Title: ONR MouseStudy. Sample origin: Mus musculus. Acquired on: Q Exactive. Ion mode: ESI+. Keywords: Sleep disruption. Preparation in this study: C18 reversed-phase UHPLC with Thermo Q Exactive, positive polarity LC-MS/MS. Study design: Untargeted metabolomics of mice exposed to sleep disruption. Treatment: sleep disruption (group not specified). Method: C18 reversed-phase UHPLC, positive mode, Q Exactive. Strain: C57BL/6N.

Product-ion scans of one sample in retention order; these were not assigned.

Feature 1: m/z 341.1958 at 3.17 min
# Major, over 15%
81.0701 211.1118 341.1933
# Minor, up to 15%
69.0703 72.0810 84.0808 86.0963 93.0699 95.0855 105.0697 107.0855 109.1012 119.0855 121.1012 133.1009 135.1169 137.0601 145.1009 149.0961 167.0698 183.0806 305.1734

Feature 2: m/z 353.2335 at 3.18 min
# Major, over 15%
81.0700 84.0808 85.0286 93.0698 95.0491 95.0855 105.0698 107.0856 109.1012 119.0856 121.1011 123.0803 123.1168 133.1010 149.0959 151.0756 157.1017 167.1067 169.0864 177.0544 317.2123 335.2248

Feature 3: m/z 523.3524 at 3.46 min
# Major, over 15%
69.0704 81.0701 86.0964 93.0699 95.0492 95.0856 107.0857 109.1013 110.0713 115.0865 119.0852 121.1014 130.0503 134.0449 145.0426 145.1011 147.1170 159.1168 425.2025 443.2106 480.3259 523.3451
